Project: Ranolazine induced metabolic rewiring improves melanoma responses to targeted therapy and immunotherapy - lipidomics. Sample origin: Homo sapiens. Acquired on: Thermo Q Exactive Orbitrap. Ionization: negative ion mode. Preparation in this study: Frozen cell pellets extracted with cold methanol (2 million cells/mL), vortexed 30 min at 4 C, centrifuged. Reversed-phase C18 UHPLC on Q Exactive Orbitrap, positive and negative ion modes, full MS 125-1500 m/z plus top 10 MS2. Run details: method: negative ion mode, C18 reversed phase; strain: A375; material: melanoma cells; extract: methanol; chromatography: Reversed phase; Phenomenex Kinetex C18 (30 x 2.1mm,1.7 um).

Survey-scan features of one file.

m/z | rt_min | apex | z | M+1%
327.181 | 3.03 | 5.4e4 | - | -
399.275 | 3.03 | 5.4e4 | - | -
367.285 | 3.03 | 5.2e4 | - | -
215.128 | 3.03 | 5.2e4 | - | -
385.296 | 3.03 | 4.5e4 | - | -
211.097 | 3.03 | 4.2e4 | - | -
1098.679 | 3.04 | 1.4e5 | - | -
593.515 | 3.04 | 8.2e4 | - | -
505.463 | 3.04 | 7.5e4 | - | -
806.557 | 3.04 | 7.5e4 | - | -
535.474 | 3.04 | 7.2e4 | - | -
399.202 | 3.04 | 7.0e4 | - | -
445.208 | 3.04 | 6.8e4 | - | -
239.092 | 3.04 | 6.4e4 | - | -
744.520 | 3.04 | 5.6e4 | - | -
215.165 | 3.04 | 5.1e4 | - | -
301.202 | 3.04 | 4.9e4 | - | -
353.306 | 3.04 | 4.7e4 | - | -
271.155 | 3.04 | 4.5e4 | - | -
383.208 | 3.04 | 4.3e4 | - | -
647.466 | 3.05 | 1.4e5 | - | -
746.536 | 3.05 | 1.4e5 | - | -
969.565 | 3.05 | 1.2e5 | - | -
519.391 | 3.05 | 9.1e4 | - | -
341.161 | 3.05 | 6.7e4 | - | -
361.224 | 3.05 | 6.3e4 | - | -
173.117 | 3.05 | 5.9e4 | - | -
369.265 | 3.05 | 5.2e4 | - | -
531.318 | 3.05 | 4.9e4 | - | -
515.286 | 3.05 | 4.5e4 | - | -
255.160 | 3.05 | 4.3e4 | - | -
195.102 | 3.05 | 4.2e4 | - | -
871.572 | 3.07 | 1.6e5 | - | -
811.963 | 3.07 | 1.4e5 | 2 | 114
988.490 | 3.07 | 1.1e5 | - | -
509.494 | 3.07 | 7.0e4 | - | -
269.140 | 3.07 | 6.4e4 | - | -
385.260 | 3.07 | 6.2e4 | - | -
765.539 | 3.07 | 6.2e4 | - | -
413.255 | 3.07 | 4.6e4 | - | -
363.203 | 3.07 | 4.0e4 | - | -
699.498 | 3.07 | 1.5e5 | - | -
521.494 | 3.07 | 8.5e4 | - | -
481.463 | 3.07 | 6.8e4 | - | -
369.192 | 3.07 | 6.6e4 | - | -
257.176 | 3.07 | 6.0e4 | - | -
443.265 | 3.07 | 6.0e4 | - | -
451.379 | 3.07 | 5.2e4 | - | -
345.192 | 3.07 | 3.8e4 | - | -
888.476 | 3.09 | 1.5e5 | 1 | 55
722.534 | 3.09 | 1.2e5 | - | -
897.588 | 3.09 | 1.1e5 | - | -
241.056 | 3.09 | 6.5e4 | - | -
905.485 | 3.09 | 6.2e4 | - | -
136.076 | 3.09 | 6.1e4 | - | -
792.557 | 3.09 | 1.3e5 | - | -
225.025 | 3.09 | 1.2e5 | - | -
773.582 | 3.09 | 1.0e5 | - | -
433.244 | 3.09 | 7.2e4 | - | -
679.588 | 3.09 | 5.4e4 | - | -
211.108 | 3.09 | 5.2e4 | - | -
149.071 | 3.09 | 5.2e4 | - | -
489.235 | 3.09 | 4.2e4 | - | -
875.476 | 3.11 | 1.2e5 | - | -
299.186 | 3.11 | 1.0e5 | - | -
459.261 | 3.11 | 8.6e4 | - | -
457.244 | 3.11 | 7.4e4 | - | -
649.614 | 3.11 | 7.4e4 | - | -
355.176 | 3.11 | 7.1e4 | - | -
385.223 | 3.11 | 6.9e4 | - | -
153.091 | 3.11 | 6.9e4 | - | -
738.542 | 3.12 | 7.8e4 | - | -
939.596 | 3.12 | 6.6e4 | - | -
383.244 | 3.12 | 5.8e4 | - | -
297.134 | 3.12 | 5.7e4 | - | -
427.234 | 3.12 | 4.9e4 | - | -
1467.113 | 3.13 | 1.5e5 | - | -
799.963 | 3.13 | 1.4e5 | 2 | 89
846.550 | 3.13 | 1.1e5 | - | -
341.233 | 3.13 | 9.0e4 | - | -
740.499 | 3.14 | 1.1e5 | - | -
1464.895 | 3.14 | 1.0e5 | 1 | 74
686.477 | 3.14 | 9.9e4 | - | -
605.552 | 3.14 | 6.3e4 | - | -
1493.129 | 3.15 | 1.4e5 | 1 | 73
1496.084 | 3.15 | 1.1e5 | - | -
714.553 | 3.15 | 1.1e5 | - | -
700.496 | 3.15 | 9.9e4 | - | -
271.192 | 3.15 | 8.8e4 | - | -
701.515 | 3.16 | 1.0e5 | - | -
940.605 | 3.16 | 8.4e4 | 1 | 88
429.249 | 3.16 | 7.0e4 | - | -
355.249 | 3.16 | 5.3e4 | - | -
635.562 | 3.17 | 1.3e5 | - | -
577.521 | 3.17 | 1.0e5 | - | -
867.551 | 3.17 | 8.7e4 | - | -
343.176 | 3.17 | 8.6e4 | - | -
806.970 | 3.17 | 8.3e4 | - | -
457.281 | 3.17 | 8.3e4 | - | -
327.218 | 3.17 | 8.2e4 | - | -
445.208 | 3.17 | 7.9e4 | - | -
523.510 | 3.17 | 7.5e4 | - | -
365.164 | 3.17 | 6.8e4 | - | -
441.108 | 3.17 | 6.6e4 | - | -
595.531 | 3.17 | 6.3e4 | - | -
531.281 | 3.17 | 5.8e4 | - | -
533.297 | 3.17 | 5.1e4 | - | -
726.508 | 3.18 | 1.6e5 | - | -
533.352 | 3.18 | 1.5e5 | - | -
593.552 | 3.18 | 1.5e5 | - | -
273.098 | 3.18 | 1.4e5 | - | -
297.047 | 3.18 | 1.4e5 | - | -
224.027 | 3.18 | 1.4e5 | - | -
619.567 | 3.18 | 1.3e5 | - | -
547.510 | 3.18 | 1.3e5 | - | -
614.359 | 3.18 | 1.2e5 | - | -
721.672 | 3.18 | 1.2e5 | 1 | 65
679.625 | 3.18 | 1.1e5 | - | -
623.562 | 3.18 | 1.1e5 | - | -
473.283 | 3.18 | 1.1e5 | - | -
481.427 | 3.18 | 1.1e5 | - | -
360.239 | 3.18 | 1.1e5 | - | -
467.411 | 3.18 | 1.0e5 | - | -
551.505 | 3.18 | 1.0e5 | - | -
551.541 | 3.18 | 9.9e4 | - | -
415.198 | 3.18 | 9.3e4 | - | -
383.281 | 3.18 | 9.2e4 | - | -
429.213 | 3.18 | 8.7e4 | - | -
473.239 | 3.18 | 8.5e4 | - | -
735.687 | 3.18 | 8.3e4 | - | -
443.229 | 3.18 | 8.0e4 | - | -
375.166 | 3.18 | 7.8e4 | - | -
519.281 | 3.18 | 7.7e4 | - | -
551.468 | 3.18 | 7.7e4 | - | -
311.223 | 3.18 | 6.8e4 | - | -
487.255 | 3.18 | 6.6e4 | - | -
301.202 | 3.18 | 5.9e4 | - | -
732.498 | 3.20 | 1.5e5 | - | -
445.245 | 3.20 | 9.0e4 | - | -
798.567 | 3.20 | 8.3e4 | - | -
375.203 | 3.20 | 8.1e4 | - | -
343.140 | 3.20 | 7.4e4 | - | -
489.271 | 3.20 | 7.4e4 | - | -
361.187 | 3.20 | 7.2e4 | - | -
347.171 | 3.20 | 7.1e4 | - | -
357.156 | 3.20 | 7.0e4 | - | -
243.087 | 3.20 | 6.7e4 | - | -
225.113 | 3.20 | 6.4e4 | - | -
503.287 | 3.20 | 6.3e4 | - | -
397.224 | 3.20 | 6.0e4 | - | -
607.567 | 3.20 | 5.7e4 | - | -
303.145 | 3.20 | 5.4e4 | - | -
677.610 | 3.22 | 1.3e5 | - | -
594.376 | 3.22 | 9.3e4 | - | -
637.578 | 3.22 | 8.6e4 | - | -
770.513 | 3.22 | 8.2e4 | - | -
691.661 | 3.22 | 8.1e4 | - | -
299.114 | 3.22 | 6.9e4 | - | -
433.208 | 3.22 | 6.3e4 | - | -
735.651 | 3.22 | 6.2e4 | - | -
1498.085 | 3.24 | 1.4e5 | 1 | 90
696.497 | 3.24 | 1.3e5 | - | -
457.245 | 3.24 | 1.3e5 | - | -
461.240 | 3.24 | 9.9e4 | - | -
707.620 | 3.24 | 8.1e4 | - | -
443.265 | 3.24 | 6.5e4 | - | -
269.151 | 3.24 | 6.4e4 | - | -
357.229 | 3.24 | 6.2e4 | - | -
1480.077 | 3.24 | 1.6e5 | - | -
874.581 | 3.24 | 1.4e5 | - | -
565.520 | 3.24 | 7.3e4 | - | -
403.234 | 3.24 | 6.8e4 | - | -
475.291 | 3.24 | 6.3e4 | - | -
819.745 | 3.24 | 6.1e4 | - | -
517.266 | 3.24 | 5.9e4 | - | -
515.432 | 3.26 | 1.5e5 | - | -
431.229 | 3.26 | 1.2e5 | - | -
227.092 | 3.26 | 8.5e4 | - | -
419.229 | 3.26 | 8.1e4 | - | -
515.127 | 3.26 | 8.0e4 | - | -
159.065 | 3.26 | 5.9e4 | - | -
393.374 | 3.28 | 1.6e5 | - | -
838.598 | 3.28 | 1.3e5 | - | -
1475.087 | 3.28 | 9.8e4 | - | -
475.255 | 3.28 | 8.7e4 | - | -
763.719 | 3.28 | 8.5e4 | - | -
665.610 | 3.28 | 8.2e4 | - | -
327.181 | 3.28 | 7.5e4 | - | -
1190.778 | 3.31 | 1.5e5 | 1 | 71
621.544 | 3.31 | 1.3e5 | - | -
704.522 | 3.31 | 1.3e5 | - | -
840.614 | 3.31 | 1.1e5 | - | -
401.218 | 3.31 | 1.1e5 | - | -
719.657 | 3.31 | 9.6e4 | - | -
883.626 | 3.31 | 8.4e4 | - | -
517.302 | 3.31 | 6.9e4 | - | -
519.391 | 3.31 | 6.7e4 | - | -
777.735 | 3.31 | 5.7e4 | - | -
1460.108 | 3.33 | 1.7e5 | 1 | 86
535.403 | 3.33 | 1.3e5 | - | -
